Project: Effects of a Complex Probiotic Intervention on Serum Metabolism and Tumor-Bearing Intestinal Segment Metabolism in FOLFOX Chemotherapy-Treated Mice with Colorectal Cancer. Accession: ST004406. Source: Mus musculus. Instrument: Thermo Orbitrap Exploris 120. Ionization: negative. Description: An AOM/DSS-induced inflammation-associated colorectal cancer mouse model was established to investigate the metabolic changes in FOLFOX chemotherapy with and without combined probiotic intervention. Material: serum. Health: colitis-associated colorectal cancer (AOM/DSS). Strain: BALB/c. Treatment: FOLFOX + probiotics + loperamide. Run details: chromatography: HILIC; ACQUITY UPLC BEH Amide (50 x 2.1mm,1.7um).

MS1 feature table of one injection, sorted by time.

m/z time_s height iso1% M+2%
821.002 76 1.5e5 - -
731.332 76 1.4e5 - -
1025.018 76 1.4e5 99 -
553.989 76 1.3e5 - -
588.659 76 1.3e5 - -
303.978 76 1.3e5 - -
606.992 76 1.3e5 - -
948.501 76 1.3e5 - -
248.979 76 1.3e5 - -
678.328 76 1.2e5 - -
1019.007 76 1.2e5 - -
1054.338 76 1.1e5 275 -
461.989 76 9.7e4 - -
1013.011 76 9.6e4 - -
1034.009 76 8.9e4 - -
979.344 77 4.8e5 - -
873.338 77 3.6e5 - -
977.347 77 2.3e5 - -
157.027 77 2.3e5 - -
551.992 77 2.0e5 - -
1065.761 77 1.6e5 - -
1103.517 77 1.5e5 - -
982.337 77 1.4e5 - -
1157.519 77 1.4e5 - -
675.666 77 1.3e5 - -
930.005 77 1.1e5 - -
784.335 77 2.9e5 - -
499.655 77 2.7e5 - -
605.661 77 1.9e5 - -
517.988 77 1.7e5 - -
837.750 77 1.2e5 - -
661.327 77 1.1e5 - -
698.659 77 1.0e5 - -
678.994 77 1.0e5 - -
695.996 78 4.4e5 - -
640.996 78 2.0e5 - -
676.331 78 1.8e5 - -
587.993 78 1.5e5 - -
642.993 78 1.4e5 - -
606.327 78 1.3e5 - -
1078.761 78 1.1e5 - -
1030.351 78 9.9e4 - -
910.007 78 9.4e4 - -
586.662 78 9.0e4 - -
292.070 79 2.3e5 - -
640.330 79 2.1e5 - -
1055.005 79 1.8e5 - -
659.995 79 1.7e5 - -
947.750 79 1.6e5 - -
819.005 79 1.6e5 - -
293.054 79 1.6e5 - -
514.282 79 1.5e5 - -
941.014 79 1.5e5 - -
841.997 79 1.4e5 - -
407.988 79 1.3e5 - -
892.504 79 1.2e5 - -
902.262 79 1.1e5 - -
873.668 79 1.0e5 - -
1036.007 79 7.9e4 - -
929.005 79 1.7e5 - -
981.673 79 1.5e5 - -
1037.674 79 8.9e4 - -
641.662 80 1.8e5 - -
189.066 80 1.6e5 - -
1024.018 80 1.0e5 - -
729.001 81 1.6e5 - -
1033.345 81 1.1e5 - -
1049.515 81 8.8e4 - -
163.039 81 3.8e5 - -
1018.673 81 2.8e5 - -
903.758 81 1.8e5 - -
1063.763 81 1.7e5 - -
1015.678 81 1.6e5 - -
240.035 81 1.2e5 - -
918.505 82 2.4e5 - -
123.949 82 2.2e5 - -
893.002 82 1.3e5 - -
928.761 82 1.2e5 - -
1156.020 82 1.2e5 84 -
1092.759 82 1.2e5 - -
732.996 82 1.0e5 - -
589.324 82 9.7e4 - -
1017.342 83 4.2e5 - -
1048.684 83 3.0e5 - -
1032.347 83 2.7e5 - -
1076.517 83 1.8e5 - -
1049.017 83 1.8e5 - -
1106.514 83 1.7e5 - -
811.548 83 1.0e5 - -
1035.010 83 3.1e5 - -
942.759 84 1.4e5 - -
657.333 84 8.1e4 - -
357.980 84 8.1e4 - -
1052.012 85 7.4e5 - -
944.757 85 2.9e5 106 -
642.328 85 1.9e5 - -
1017.008 85 1.8e5 - -
782.004 85 1.5e5 - -
949.000 85 1.1e5 - -
1147.262 85 1.0e5 - -
1037.675 85 9.4e4 - -
1010.263 85 2.2e5 - -
919.006 85 2.0e5 - -
1012.014 85 1.8e5 - -
1146.765 85 1.7e5 - -
1034.010 85 1.3e5 249 -
678.993 85 8.1e4 - -
1014.681 86 4.3e5 - -
1106.014 86 2.5e5 - -
1159.515 86 1.5e5 90 -
892.504 86 1.5e5 - -
1174.265 86 1.4e5 - -
732.496 86 1.4e5 - -
260.043 86 1.3e5 - -
1108.009 86 1.1e5 - -
1016.011 87 4.9e5 - -
87.972 87 4.6e5 - -
917.008 87 2.6e5 115 -
941.013 87 1.7e5 - -
1053.674 87 1.7e5 - -
1170.270 87 1.6e5 134 -
809.535 87 1.5e5 - -
786.499 87 1.3e5 - -
873.663 87 1.2e5 - -
106.922 87 1.2e5 - -
496.295 87 1.1e5 - -
839.001 87 5.0e5 - -
942.012 87 4.2e5 - -
943.759 87 2.8e5 116 -
313.237 87 1.7e5 - -
1144.269 87 1.6e5 - -
121.944 87 9.8e4 - -
897.539 87 9.3e4 - -
1090.267 87 8.9e4 134 -
229.047 88 1.8e6 9 35
1065.262 88 1.9e5 - -
1052.511 88 1.8e5 - -
1103.018 88 1.6e5 - -
865.595 88 1.4e5 - -
943.510 89 7.3e5 - -
982.007 89 3.9e5 - -
835.008 89 2.4e5 77 -
904.257 89 2.2e5 - -
919.505 89 1.9e5 - -
981.007 89 1.7e5 269 -
931.507 89 1.2e5 107 -
799.339 89 1.2e5 - -
902.758 89 1.2e5 - -
1094.015 89 1.1e5 - -
1172.017 89 9.9e4 - -
1052.678 89 5.0e5 - -
1054.009 89 4.6e5 - -
783.003 89 4.0e5 68 -
1079.014 89 2.7e5 - -
943.260 89 2.7e5 - -
1171.269 89 2.6e5 96 -
729.501 89 2.4e5 - -
929.759 89 2.3e5 - -
1159.017 89 2.0e5 - -
891.006 89 1.9e5 93 -
287.089 89 1.9e5 - -
876.667 89 1.7e5 - -
660.659 89 1.3e5 - -
1130.515 89 1.2e5 - -
984.671 89 1.1e5 - -
303.232 89 9.6e4 - -
837.566 90 6.4e5 53 -
836.505 90 3.6e5 - -
867.611 90 3.1e5 87 -
834.009 90 2.4e5 - -
916.509 90 2.3e5 - -
983.338 90 2.3e5 - -
731.498 90 2.0e5 - -
1012.685 90 1.9e5 - -
1103.517 90 1.9e5 141 -
1186.018 90 1.8e5 - -
766.666 90 1.7e5 - -
1064.265 90 1.7e5 - -
1157.519 90 1.7e5 - -
866.599 90 1.3e5 - -
201.053 90 1.3e5 - -
767.998 90 1.2e5 - -
878.254 90 1.2e5 - -
550.660 90 1.1e5 - -
182.003 90 9.9e4 - -
93.287 90 9.1e4 - -
1051.014 91 4.4e5 135 -
1014.014 91 4.1e5 40 -
978.679 91 4.0e5 - -
1048.018 91 2.7e5 - -
943.344 91 2.1e5 - -
1144.767 91 2.1e5 118 -
925.010 91 1.9e5 - -
126.987 91 1.5e5 - -
196.047 91 1.5e5 - -
1079.761 91 1.4e5 - -
782.506 91 1.3e5 - -
1011.012 91 1.3e5 - -
908.672 91 1.3e5 - -
108.919 91 1.2e5 - -
294.178 91 1.1e5 - -
158.033 91 1.4e6 - -
140.010 91 8.3e5 - -
980.676 91 5.6e5 - -
946.255 91 3.2e5 - -
1105.015 91 3.0e5 92 -
783.503 91 2.9e5 - -
869.621 91 2.6e5 42 -
1079.512 91 2.5e5 66 -
784.501 91 2.5e5 - -
1077.515 91 2.4e5 128 -
941.512 91 2.2e5 - -
1005.684 91 2.1e5 46 -
1009.762 91 1.8e5 - -
1055.341 91 1.8e5 - -
1143.271 91 1.7e5 - -
1065.761 91 1.6e5 135 -
837.258 91 1.5e5 - -
1184.021 91 1.4e5 113 -
1078.262 91 1.1e5 106 -
804.665 91 9.4e4 - -
135.894 91 9.4e4 - -
944.009 92 1.1e6 - -
1049.349 92 3.7e5 42 -
871.341 92 3.1e5 - -
875.665 92 2.0e5 - -
187.046 92 1.9e5 - -
946.673 92 1.8e5 - -
905.754 92 1.6e5 86 -
220.031 92 1.6e5 - -
1017.675 92 1.4e5 275 -
1107.511 92 1.4e5 - -
870.008 92 1.1e5 - -
1118.269 92 1.1e5 - -
347.198 92 1.0e5 - -
926.342 93 2.5e5 - -
1186.517 93 1.7e5 - -
889.509 93 1.6e5 114 -
767.332 93 1.6e5 - -
899.552 93 1.5e5 - -
1091.268 93 1.5e5 117 -
93.511 93 1.4e5 - -
1053.509 93 1.3e5 - -
947.340 93 1.3e5 - -
1081.010 93 1.2e5 - -
1132.017 93 1.1e5 - -
945.506 93 8.2e5 75 38
930.260 93 2.6e5 153 -
797.648 93 2.4e5 - -
1171.768 93 2.2e5 107 -
1013.260 93 2.2e5 - -
1146.265 93 2.0e5 56 -
1064.763 93 1.9e5 - -
1169.771 93 1.8e5 - -
906.603 93 1.7e5 - -
301.042 93 1.7e5 - -
942.759 93 1.7e5 - -
1009.266 93 1.6e5 - -
838.747 93 1.4e5 - -
948.999 93 1.3e5 - -
1143.769 93 1.3e5 - -
821.001 93 1.2e5 - -
200.032 93 1.2e5 - -
1094.015 93 1.2e5 - -
901.555 93 1.1e5 - -
930.009 93 9.4e4 - -
874.666 94 4.8e5 - -
932.755 94 2.7e5 - -
730.500 94 2.3e5 - -
1107.012 94 2.0e5 - -
785.501 94 1.8e5 - -
236.104 94 1.3e5 - -
1024.511 94 1.2e5 81 -
813.566 94 1.2e5 - -
732.496 94 1.1e5 - -
1187.014 94 1.1e5 - -
1033.679 95 3.7e5 - -
89.969 95 3.7e5 - -
892.005 95 2.3e5 - -
1157.020 95 1.8e5 - -
1037.009 95 1.6e5 - -
795.639 95 1.5e5 - -
820.336 95 1.4e5 - -
861.658 95 1.3e5 - -
94.405 95 8.6e4 - -
305.053 95 4.3e5 - -
905.600 95 3.2e5 - -
944.675 95 2.4e5 - -
921.572 95 2.1e5 52 84
94.294 95 2.0e5 - -
979.677 95 1.9e5 - -
1185.019 95 1.9e5 - -
840.497 95 1.8e5 - -
470.279 95 1.5e5 - -
1076.017 95 1.5e5 - -
692.001 95 1.4e5 - -
472.276 95 9.5e4 - -
833.628 96 1.4e6 46 44
943.011 96 6.4e5 - -
1053.343 96 5.0e5 - -
94.183 96 4.0e5 - -
1078.514 96 3.4e5 - -
167.033 96 2.4e5 - -
93.959 96 2.4e5 - -
907.602 96 2.3e5 - -
831.612 96 2.3e5 52 -
942.678 96 2.0e5 - -
1173.765 96 1.9e5 - -
137.024 96 1.4e5 - -
307.050 96 1.2e5 - -
1131.019 96 1.1e5 - -
94.070 96 1.1e5 - -
798.660 96 1.1e5 - -
1050.015 97 6.4e5 - -
931.258 97 3.3e5 - -
815.581 97 2.5e5 55 -
1012.260 97 2.5e5 - -
903.259 97 1.6e5 115 -
500.321 97 1.4e5 - -
941.013 97 1.4e5 - -
824.629 97 1.2e5 - -
1063.267 97 1.1e5 - -
919.559 97 1.0e5 - -
1012.509 97 9.7e4 - -
739.551 97 1.6e6 46 -
837.504 97 4.2e5 - -
916.011 97 1.4e5 - -
1132.515 97 1.1e5 - -
146.965 97 8.9e4 - -
942.511 98 4.3e5 - -
604.995 98 1.5e5 - -
657.997 98 1.1e5 - -
517.322 98 1.1e5 - -
764.670 98 8.3e4 - -
1050.681 99 5.4e5 - -
931.757 99 3.3e5 72 -
877.755 99 1.6e5 - -
1185.518 99 1.4e5 - -
1161.014 99 9.9e4 - -
947.251 99 1.7e5 - -
841.997 99 1.2e5 - -
339.209 99 1.1e5 - -
837.005 100 6.3e5 - -
1015.346 100 4.9e5 - -
947.004 100 4.4e5 69 -
1035.676 100 2.5e5 - -
730.999 100 2.3e5 - -
933.255 100 2.2e5 - -
1049.514 100 1.3e5 - -
979.011 100 9.6e4 - -
1080.011 101 2.8e5 - -
945.341 101 2.3e5 - -
890.507 101 1.9e5 - -
1050.516 101 1.7e5 - -
945.007 101 1.0e6 - -
81.947 101 9.2e5 - -
70.946 101 5.8e5 - -
222.025 101 3.7e5 - -
1011.759 101 2.5e5 - -
319.239 101 2.2e5 - -
221.029 102 1.7e6 - -
273.170 102 1.5e6 12 -
443.255 102 1.2e6 - -
71.014 102 1.0e6 - -
117.055 102 8.7e5 - -
159.029 102 6.7e5 - -
149.045 102 5.4e5 - -
116.035 102 4.3e5 - -
317.224 102 4.0e5 - -
261.007 102 3.8e5 - -
315.208 102 3.0e5 - -
793.591 103 2.0e6 39 41
761.535 103 1.6e6 - -
259.012 103 1.5e6 - -
136.891 103 1.3e6 - -
74.024 103 1.2e6 - -
789.566 103 1.1e6 75 -
655.423 103 1.0e6 - -
817.597 103 9.9e5 64 -
165.837 103 8.4e5 - -
779.579 103 8.2e5 - -
332.076 103 7.3e5 - -
380.173 103 6.7e5 - -
163.840 103 6.0e5 - -
85.063 103 5.8e5 - -
777.566 103 5.7e5 - -
219.123 103 5.2e5 - -
303.011 103 5.1e5 - -
164.839 103 4.8e5 - -
570.367 103 4.4e5 - -
162.842 103 4.4e5 - -
839.498 103 4.1e5 - -
99.045 103 4.1e5 - -
713.555 103 4.0e5 - -
822.561 103 3.9e5 - -
137.986 103 3.9e5 - -
807.611 103 3.6e5 - -
147.066 103 3.6e5 - -
365.268 103 3.5e5 - -
289.086 103 3.2e5 - -
